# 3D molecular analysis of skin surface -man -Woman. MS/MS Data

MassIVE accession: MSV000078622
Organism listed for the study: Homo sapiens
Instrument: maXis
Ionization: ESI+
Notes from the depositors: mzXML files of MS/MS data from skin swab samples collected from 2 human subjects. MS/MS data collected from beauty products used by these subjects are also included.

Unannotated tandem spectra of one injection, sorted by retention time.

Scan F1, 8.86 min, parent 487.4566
#m/z;rel. int.
485.7863;66.1
485.3561;100.0
485.2276;69.3
481.0597;56.5
464.8850;66.1
442.8944;53.2
421.8983;48.4
420.9000;56.5
362.9274;77.4
354.9171;48.4
353.8197;58.0
352.8976;53.2
341.1501;54.8
320.1392;56.5
309.9892;58.0
285.0574;82.3
249.1569;54.8
230.9625;53.2

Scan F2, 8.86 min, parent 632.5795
#m/z;rel. int.
630.4259;13.9
629.9614;18.4
629.3722;12.6
586.6503;13.0
566.8841;19.9
563.4103;15.1
499.9093;17.5
498.8968;60.5
498.8121;15.4
362.9257;19.6
315.0049;13.3
226.9511;100.0
226.8744;14.2
162.0124;12.3
158.9646;13.5
139.9454;13.3
133.0740;15.4
106.0114;12.6

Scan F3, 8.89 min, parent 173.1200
#m/z;rel. int.
160.1008;67.3
159.0879;84.5
156.9942;46.6
135.0137;100.0
130.9798;58.6
130.8546;51.7

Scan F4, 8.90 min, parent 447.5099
#m/z;rel. int.
445.2715;33.8
381.3235;34.5
381.2936;83.4
332.3286;30.9
331.3283;36.7
314.3076;33.1
313.3065;59.7
272.8517;36.7
271.1191;33.1
255.2647;100.0
253.9539;29.5
155.1745;34.5
141.8797;33.8
141.1589;35.3
127.1484;57.6
117.0921;32.4
114.1345;31.7
107.9685;30.9

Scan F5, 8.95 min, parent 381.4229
#m/z;rel. int.
349.1488;50.0
328.0369;100.0
312.8856;57.1
312.0275;48.2
276.0820;51.8
272.9830;55.3
248.7457;85.7
235.0167;37.5
229.1243;39.3
226.9484;83.9
224.2086;78.5
150.1496;21.4
146.1272;30.3
128.9496;57.1

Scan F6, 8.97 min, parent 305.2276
#m/z;rel. int.
303.1400;39.3
303.1088;64.3
286.9955;23.2
245.0692;100.0
244.1107;91.1
178.8471;10.7
139.8629;71.4
115.1443;58.9
109.1315;55.4

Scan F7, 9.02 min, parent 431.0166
#m/z;rel. int.
429.3278;17.0
429.2607;12.4
429.1508;12.4
388.8548;13.6
375.1932;13.9
362.9254;31.9
361.1480;13.0
359.0751;18.0
312.2881;11.5
295.9362;12.4
294.9785;13.6
294.9386;36.8
286.7564;11.5
279.1190;13.6
261.1225;11.5
227.9546;13.9
226.9506;100.0
158.9623;14.2

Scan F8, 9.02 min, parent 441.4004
#m/z;rel. int.
439.4007;39.0
439.3372;100.0
439.2839;34.3
438.7836;10.5
438.7336;14.3
406.7195;49.5
382.2871;21.0
379.8983;40.0
375.1239;40.0
371.1689;47.6
370.2686;18.1
357.2037;30.5
287.1440;39.0
275.1146;28.6
238.8946;40.0
191.1455;18.1
159.9675;37.1

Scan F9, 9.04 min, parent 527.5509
#m/z;rel. int.
525.5900;77.0
525.3391;75.4
525.2918;68.9
524.3271;100.0
498.6078;95.1
439.2297;60.6
438.7794;77.0
387.9097;67.2
340.2650;60.6
340.1512;70.5
336.9296;62.3
321.8824;81.9
320.8552;62.3
239.0853;65.5
226.9539;72.1
164.9686;70.5
155.0681;81.9
132.9868;70.5

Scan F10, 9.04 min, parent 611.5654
#m/z;rel. int.
609.9421;23.1
609.3834;41.6
609.3511;24.3
608.8647;26.6
608.1449;39.3
582.4025;27.2
543.9251;24.3
481.3259;23.7
475.9456;28.3
475.1298;38.2
474.9386;100.0
453.8570;26.6
444.4745;27.7
411.3069;28.3
338.9633;27.2
314.1438;27.2
255.2304;26.0
226.9473;23.1

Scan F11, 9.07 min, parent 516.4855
#m/z;rel. int.
514.4144;96.1
514.3697;78.8
513.3292;78.8
513.2151;78.8
473.8383;96.1
449.7293;78.8
448.9701;100.0
442.4800;98.1
383.0111;92.3
382.3066;90.4
381.3005;98.1
379.9150;78.8
378.3332;80.7
362.9291;78.8
273.1708;84.6
245.0880;86.5
201.0388;88.4
189.0524;78.8

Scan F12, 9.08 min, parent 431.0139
#m/z;rel. int.
429.3134;23.6
429.2415;8.8
428.3557;12.8
428.3063;8.8
428.2692;9.8
424.2639;21.3
394.3593;12.8
387.1421;8.1
362.9160;8.4
294.9529;16.6
293.9303;9.1
228.9530;14.2
227.9619;14.9
226.9500;100.0
158.9648;36.5
155.8068;8.8
137.0629;15.9
135.9261;15.5

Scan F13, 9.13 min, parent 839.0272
#m/z;rel. int.
837.0220;33.2
829.1312;31.4
825.5370;38.9
702.8515;54.3
684.9670;33.2
682.8596;26.3
566.8861;25.1
436.8969;24.0
430.9153;82.9
421.3420;34.3
411.8714;33.2
362.9268;42.3
312.9771;26.3
270.9773;26.9
243.0516;28.0
227.9587;25.7
226.9531;100.0
173.0722;24.6

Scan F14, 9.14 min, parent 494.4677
#m/z;rel. int.
492.1375;61.5
491.9212;69.2
491.2947;69.2
463.7743;64.6
463.2903;55.4
430.9100;61.5
411.2058;66.2
410.1534;56.9
409.2267;66.2
367.0707;63.1
357.8845;63.1
337.2216;58.5
309.9995;53.9
294.9373;75.4
226.9488;56.9
217.1037;58.5
174.9648;63.1
158.9613;100.0

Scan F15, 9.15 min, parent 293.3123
#m/z;rel. int.
274.2206;11.1
273.2121;12.6
250.1412;7.3
250.0500;8.5
240.1354;9.1
226.9565;11.1
207.1127;14.1
191.9909;10.6
161.1344;12.3
160.1333;100.0
158.9638;23.5
158.1131;12.9
156.9867;12.3
107.9416;9.1
87.9027;13.2

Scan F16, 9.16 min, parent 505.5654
#m/z;rel. int.
502.3643;53.1
441.2918;86.4
389.9381;42.0
389.8596;56.8
371.3564;66.6
371.1609;49.4
313.3126;100.0
287.1607;40.7
255.2671;40.7
243.9397;64.2
235.1786;53.1
191.1344;61.7
184.8855;45.7
175.1332;64.2
157.1188;50.6
128.9587;51.8
117.0890;39.5
112.9494;53.1

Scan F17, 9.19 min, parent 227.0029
#m/z;rel. int.
225.0410;13.5
212.1282;14.3
200.9739;14.3
198.1295;17.7
186.9818;19.8
185.1129;13.5
184.1897;25.7
183.0869;16.0
176.9709;18.1
158.9642;100.0
158.0967;23.6
146.0673;14.8
146.0072;24.5
145.9519;19.4
143.9755;15.6
143.9588;15.6
130.9867;15.6
118.9675;16.9

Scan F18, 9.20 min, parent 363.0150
#m/z;rel. int.
361.2691;13.3
361.1928;19.7
361.1280;18.5
361.1129;26.0
361.0536;19.1
321.2296;20.8
296.9091;16.2
289.1977;27.7
226.9513;100.0
204.9594;13.3
193.9174;16.2
158.9630;98.2
135.0022;28.3

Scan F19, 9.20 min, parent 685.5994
#m/z;rel. int.
683.4350;100.0
683.3340;81.6
677.5831;63.2
670.4493;60.9
654.3594;52.9
610.3846;60.9
566.8823;54.0
543.2572;46.0
432.0866;66.7
430.9131;49.4
410.0449;54.0
378.8946;58.6
343.1708;49.4
306.9036;57.5
267.2997;49.4
226.9624;46.0
225.0648;47.1
162.9432;65.5

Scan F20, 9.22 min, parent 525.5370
#m/z;rel. int.
523.2071;39.3
522.6156;53.6
489.7791;67.9
463.7318;50.0
456.0046;51.2
455.2316;47.6
450.7722;45.2
445.3727;53.6
415.8795;38.1
402.0183;42.9
357.7793;38.1
341.6502;58.3
320.8611;100.0
298.3371;54.8
274.1682;72.6
226.9524;66.7
147.8232;46.4
90.9773;40.5

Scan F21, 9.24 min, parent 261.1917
#m/z;rel. int.
259.2194;38.8
259.1083;7.8
259.0707;100.0
259.0368;30.2
226.9434;31.0
194.9662;26.7
168.1064;40.5

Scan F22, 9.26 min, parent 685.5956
#m/z;rel. int.
684.0936;34.8
683.7449;39.3
683.4343;100.0
683.0999;41.5
651.8779;37.8
620.9200;35.6
619.5219;52.6
543.2479;33.3
489.1848;34.1
435.2164;47.4
430.9210;28.9
410.9076;31.8
352.0106;29.6
287.1508;29.6
264.1245;40.0
226.9463;32.6
177.1085;28.9
174.0528;34.1

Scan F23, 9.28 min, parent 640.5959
#m/z;rel. int.
637.9269;95.2
637.3550;65.1
633.0815;69.8
616.3372;87.3
610.9302;77.8
608.3608;69.8
566.9011;66.6
534.3801;65.1
504.9635;71.4
464.9150;93.6
383.2019;65.1
362.9312;65.1
359.2296;84.1
313.0057;63.5
211.7516;100.0
158.9348;71.4
148.9818;80.9
135.0067;77.8

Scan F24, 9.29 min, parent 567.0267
#m/z;rel. int.
565.3279;37.2
565.2855;22.1
564.4167;28.1
563.8448;26.6
535.1255;25.1
533.3411;25.6
513.3998;22.1
498.9018;58.3
465.3441;25.6
463.2947;26.6
431.9207;29.6
431.8260;27.1
430.9155;100.0
362.9312;42.2
294.9367;60.3
226.9499;95.5
158.9646;63.3
156.9294;22.6

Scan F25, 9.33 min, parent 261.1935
#m/z;rel. int.
259.1165;100.0
259.0789;54.4
242.8593;60.3
225.0347;88.2
192.7856;78.0
177.8266;72.0
165.1269;69.1
135.0135;82.4

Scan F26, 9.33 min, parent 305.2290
#m/z;rel. int.
303.1536;78.8
303.1033;100.0
302.9285;48.5
298.7526;48.5
297.7115;45.5
267.7094;57.6
265.3251;84.8
172.2121;39.4
158.9597;51.5
117.9560;7.6
114.8861;83.3

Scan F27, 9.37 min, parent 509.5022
#m/z;rel. int.
507.8022;44.9
507.3202;100.0
507.2598;24.7
495.4005;21.4
469.1203;26.4
455.8387;20.8
374.0955;21.4
347.2038;29.2
333.6614;26.4
331.1692;20.8
327.0362;24.2
308.9565;25.3
270.9882;23.6
265.9578;23.6
226.9492;20.2
197.9754;24.7
172.0609;20.2
132.9937;20.2

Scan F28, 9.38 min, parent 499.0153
#m/z;rel. int.
497.3999;6.6
497.2313;7.7
496.8675;10.1
495.9321;7.7
485.1530;7.7
463.7744;10.5
457.3429;21.2
434.1776;8.3
362.9254;13.6
355.2733;8.5
298.9972;8.7
228.9560;6.3
227.9575;8.7
226.9505;100.0
226.8533;6.4
189.8410;7.0
176.1037;8.5
158.9641;12.9

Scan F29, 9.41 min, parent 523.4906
#m/z;rel. int.
521.8923;73.2
521.3879;62.5
521.2511;71.4
497.9991;78.6
489.3210;69.6
466.1728;69.6
458.3272;76.8
457.3097;66.1
418.7368;69.6
388.6977;73.2
329.1265;80.3
317.8434;62.5
283.0888;64.3
270.9823;67.8
252.8776;71.4
226.9462;100.0
184.8870;82.1
108.0823;89.3

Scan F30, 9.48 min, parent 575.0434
#m/z;rel. int.
573.5298;33.6
573.4699;40.4
573.4017;100.0
572.2630;34.5
546.0950;45.4
545.3141;41.2
528.3219;37.0
503.8693;48.8
409.2076;47.9
399.2309;38.7
271.9754;31.9
270.9755;52.1
244.9824;33.6
242.9281;44.6
236.9490;41.2
235.1790;48.8
182.9256;31.9
128.9296;41.2

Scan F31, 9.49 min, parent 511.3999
#m/z;rel. int.
509.4405;44.4
509.2788;26.2
509.2339;21.4
508.3333;46.8
507.8160;31.0
469.3248;46.0
443.1837;36.5
426.9281;23.0
379.1155;46.0
321.7220;34.9
320.0077;33.3
312.1125;32.5
280.3405;34.1
270.9861;25.4
242.9249;22.2
226.9534;46.8
142.9378;100.0
107.9645;23.0

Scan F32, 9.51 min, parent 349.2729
#m/z;rel. int.
347.1967;39.3
347.1633;75.0
347.0743;16.7
346.0779;17.9
284.8594;45.2
250.0911;47.6
218.1704;82.2
158.9625;100.0

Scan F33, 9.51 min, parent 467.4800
#m/z;rel. int.
465.4299;36.7
465.3128;53.0
465.1595;44.9
464.9510;43.9
464.7862;67.4
464.1816;40.8
433.3778;44.9
401.9343;38.8
386.1794;34.7
384.3712;34.7
326.7663;42.9
281.9984;41.8
266.9679;37.7
265.9586;100.0
257.0933;37.7
255.0555;41.8
226.9501;40.8
183.8927;38.8

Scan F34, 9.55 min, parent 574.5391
#m/z;rel. int.
572.6897;62.3
572.6278;68.9
572.5802;64.0
572.4231;86.9
561.8045;82.0
549.6561;72.2
544.2768;67.2
523.3333;100.0
507.3888;60.7
505.4098;60.7
504.2965;93.5
474.9337;67.2
431.9367;62.3
421.3255;65.6
396.7963;60.7
352.9063;90.2
325.1923;67.2
191.1011;78.7

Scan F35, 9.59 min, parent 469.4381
#m/z;rel. int.
467.3562;96.6
467.2993;75.0
434.2068;75.0
400.0897;50.0
368.2345;66.7
363.1890;63.3
362.9578;51.6
336.9296;71.7
333.9560;63.3
285.9484;58.3
270.9720;78.3
268.9631;61.7
267.0526;100.0
265.9679;56.7
261.1321;70.0
158.9624;70.0
151.0337;51.6
129.9866;48.3

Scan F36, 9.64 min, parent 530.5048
#m/z;rel. int.
527.4325;100.0
496.3496;84.1
465.1089;49.3
464.9243;76.8
461.1822;50.7
460.8789;58.0
420.8860;52.2
396.9247;58.0
393.2307;60.9
363.1971;73.9
363.1602;62.3
358.0772;50.7
339.9940;55.1
310.9117;73.9
226.9497;62.3
158.9602;63.8
135.0047;78.3
129.9868;56.5

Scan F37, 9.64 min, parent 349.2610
#m/z;rel. int.
349.2614;60.3
347.1747;65.5
330.1133;100.0
329.2101;46.5
311.1187;53.5
307.2562;69.0
295.8065;70.7
259.2261;27.6
248.7590;39.7
236.9246;63.8
219.2761;82.7
188.1373;72.4
158.8536;8.6

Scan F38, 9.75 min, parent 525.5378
#m/z;rel. int.
523.8759;100.0
523.3068;92.4
499.0385;73.5
480.2044;94.3
477.7745;62.2
458.9236;79.2
407.8918;69.8
399.1268;64.1
388.8624;90.5
388.7290;64.1
338.6591;66.0
276.9789;64.1
270.3203;64.1
252.8865;73.5
240.1940;77.3
226.9522;64.1
184.8924;98.1
148.9817;75.4

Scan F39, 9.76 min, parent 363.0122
#m/z;rel. int.
361.1513;38.3
359.8558;8.3
304.1420;13.0
294.9408;17.7
238.1723;4.7
236.8874;4.3
229.0402;13.7
228.9596;14.0
227.0061;8.3
226.9506;100.0
191.9661;9.7
188.0277;12.7
158.9639;81.7
136.0885;12.3

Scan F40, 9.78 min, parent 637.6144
#m/z;rel. int.
635.4172;19.6
604.4113;21.2
566.8934;18.4
566.8155;18.4
553.3030;18.0
447.8896;18.4
431.9107;24.4
430.9151;70.8
391.2004;17.6
362.9272;62.8
329.2310;17.6
312.3019;20.0
309.9854;19.2
294.9339;21.6
227.9514;17.6
226.9510;100.0
158.9600;31.2
146.0720;18.4

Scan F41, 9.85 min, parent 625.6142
#m/z;rel. int.
577.8777;62.9
559.2235;62.9
556.3382;66.1
492.9231;56.5
492.8878;58.1
486.9292;56.5
472.9070;58.1
451.3844;69.4
431.9289;83.9
430.9287;59.7
402.9718;80.6
331.1797;69.4
294.9337;59.7
269.1013;69.4
158.9648;72.6
143.0481;83.9
140.0771;100.0
135.0020;58.1

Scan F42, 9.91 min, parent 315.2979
#m/z;rel. int.
313.2086;70.3
313.1112;35.9
312.8577;21.9
249.9178;79.7
245.1128;76.5
238.9959;76.5
147.1392;100.0
144.0828;73.4
131.0800;48.4

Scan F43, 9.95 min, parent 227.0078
#m/z;rel. int.
212.1340;40.9
210.8117;30.9
197.1030;36.4
196.1097;47.3
193.8565;8.2
186.1093;9.1
185.1036;35.5
183.0896;32.7
171.1070;40.9
159.9675;31.8
158.9901;42.7
158.9633;100.0
122.1242;40.9
103.0556;35.5
90.9754;40.9

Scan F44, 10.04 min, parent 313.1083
#m/z;rel. int.
311.1653;60.5
268.8508;35.2
247.0766;47.9
244.9171;45.1
243.9405;74.7
243.1516;28.2
242.9364;100.0
242.9186;42.3
226.9466;57.8
200.0444;53.5
177.0585;43.7
174.9369;50.7
106.9478;53.5

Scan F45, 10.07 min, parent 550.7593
#m/z;rel. int.
547.8677;100.0
504.4185;77.0
472.8948;55.7
456.2172;59.0
444.8776;47.5
430.9171;86.9
399.1114;95.1
378.8947;47.5
326.1411;50.8
307.2280;68.8
299.3657;96.7
298.3455;59.0
296.9778;75.4
294.9479;72.1
265.9580;59.0
242.9311;59.0
197.2371;62.3
150.0621;72.1

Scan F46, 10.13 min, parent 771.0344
#m/z;rel. int.
635.9836;26.4
634.8841;97.1
567.8871;33.9
566.8848;50.0
500.9030;25.9
498.8927;59.2
471.2950;26.4
431.9153;59.8
430.9138;100.0
362.9243;41.9
362.3970;26.4
339.1172;27.6
252.8709;28.7
226.9506;97.1
158.9644;94.8
150.0182;25.9
146.0144;26.4
107.0073;24.7
